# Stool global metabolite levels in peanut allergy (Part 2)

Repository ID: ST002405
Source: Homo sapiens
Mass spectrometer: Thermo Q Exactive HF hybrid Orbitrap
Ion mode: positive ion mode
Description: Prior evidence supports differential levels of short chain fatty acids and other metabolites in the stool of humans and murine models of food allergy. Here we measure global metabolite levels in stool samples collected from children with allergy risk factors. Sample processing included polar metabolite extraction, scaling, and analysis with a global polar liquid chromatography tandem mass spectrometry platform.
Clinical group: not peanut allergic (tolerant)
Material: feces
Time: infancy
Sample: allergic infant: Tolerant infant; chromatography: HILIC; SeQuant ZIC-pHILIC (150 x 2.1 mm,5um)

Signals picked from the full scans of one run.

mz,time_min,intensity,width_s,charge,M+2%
234.1324,7.54,1.5e5,14,-,-
275.1367,7.54,1.3e5,9,-,-
269.1233,7.54,1.1e5,17,-,-
173.1286,7.56,2.4e5,15,-,-
259.2002,7.56,1.9e5,23,-,-
194.0489,7.56,1.5e5,10,-,-
178.1074,7.56,1.2e5,8,-,-
258.0962,7.56,1.1e5,17,-,-
328.1616,7.56,1.1e5,24,-,-
368.2558,7.56,1.1e5,29,-,-
340.1770,7.58,4.2e5,19,1,-
213.0877,7.58,2.4e5,18,-,-
214.0915,7.58,2.4e5,10,-,-
247.1534,7.58,1.5e5,14,-,-
128.0712,7.58,1.4e5,24,-,-
229.1442,7.58,1.2e5,15,-,-
209.0927,7.58,1.1e5,17,-,-
272.1252,7.58,1.1e5,23,-,-
233.1127,7.58,1.0e5,25,-,-
340.1736,7.60,4.4e5,20,1,-
138.1160,7.60,4.2e5,15,-,-
294.1192,7.60,3.8e5,17,1,-
221.0930,7.60,3.2e5,14,1,-
242.1509,7.60,2.1e5,17,-,-
393.1879,7.60,2.1e5,20,-,-
242.1032,7.60,2.0e5,28,-,-
213.0859,7.60,1.8e5,23,-,-
276.1065,7.60,1.3e5,18,-,-
270.0959,7.60,1.3e5,15,-,-
156.0658,7.60,1.3e5,5,-,-
229.1194,7.60,1.2e5,21,-,-
137.0811,7.60,1.2e5,6,-,-
217.0982,7.60,1.1e5,8,-,-
132.1568,7.60,1.1e5,11,-,-
228.0854,7.60,1.1e5,12,-,-
141.0352,7.63,4.6e5,5,-,-
157.0611,7.63,3.4e5,17,-,-
144.0704,7.63,2.3e5,14,-,-
218.1020,7.63,2.1e5,29,-,-
242.1010,7.63,1.7e5,32,-,-
543.2704,7.63,1.7e5,18,1,-
229.1427,7.63,1.5e5,8,-,-
159.0768,7.63,1.5e5,10,-,-
247.1552,7.63,1.4e5,7,-,-
239.1149,7.63,1.3e5,11,-,-
217.1536,7.63,1.3e5,27,-,-
246.1095,7.63,1.0e5,17,-,-
393.1844,7.65,2.1e5,14,-,-
219.0973,7.65,2.0e5,15,-,-
242.1485,7.65,1.6e5,17,-,-
254.1120,7.65,1.4e5,12,-,-
131.7420,7.65,1.4e5,18,-,-
187.1313,7.65,1.3e5,9,-,-
294.1165,7.67,4.8e5,17,-,-
188.0920,7.67,4.6e5,8,-,-
81.0453,7.67,4.1e5,5,-,-
133.0992,7.67,2.7e5,14,-,-
212.1118,7.67,2.6e5,18,-,-
260.1503,7.67,2.2e5,18,-,-
276.1089,7.67,2.0e5,12,-,-
198.0763,7.67,1.7e5,13,-,-
168.0771,7.67,1.7e5,7,-,-
260.1138,7.67,1.7e5,21,-,-
335.1430,7.67,1.5e5,16,-,-
214.0902,7.67,1.5e5,30,-,-
316.1018,7.67,1.3e5,11,-,-
132.0472,7.67,1.1e5,15,-,-
145.0991,7.67,1.1e5,8,-,-
196.0605,7.67,1.1e5,17,-,-
312.1092,7.67,1.0e5,21,-,-
326.1439,7.67,1.0e5,32,-,-
215.1034,7.69,5.6e5,15,-,-
240.0853,7.69,4.0e5,14,-,-
270.1458,7.69,3.9e5,19,-,-
239.1341,7.69,3.6e5,15,-,-
192.0869,7.69,3.3e5,16,-,-
165.0757,7.69,2.2e5,20,-,-
231.1158,7.69,2.2e5,11,-,-
132.0660,7.69,2.0e5,21,-,-
477.2620,7.69,1.6e5,26,-,-
254.1233,7.69,1.5e5,13,-,-
159.0654,7.69,1.4e5,5,-,-
272.1227,7.69,1.4e5,26,-,-
258.1459,7.69,1.2e5,11,-,-
421.3089,7.69,1.1e5,21,-,-
324.1306,7.69,1.1e5,8,-,-
479.1862,7.69,1.0e5,16,-,-
316.0981,7.69,9.8e4,14,-,-
122.0716,7.71,5.4e5,6,-,-
148.0428,7.71,4.0e5,15,-,-
162.1128,7.71,3.9e5,16,-,-
240.0877,7.71,2.4e5,15,-,-
141.4636,7.71,2.2e5,17,-,-
280.1397,7.71,2.1e5,12,-,-
228.1413,7.71,1.9e5,23,-,-
219.1337,7.71,1.9e5,10,-,-
196.0970,7.71,1.6e5,7,-,-
354.2861,7.71,1.6e5,9,-,-
234.0769,7.71,1.5e5,20,-,-
261.0943,7.71,1.2e5,22,-,-
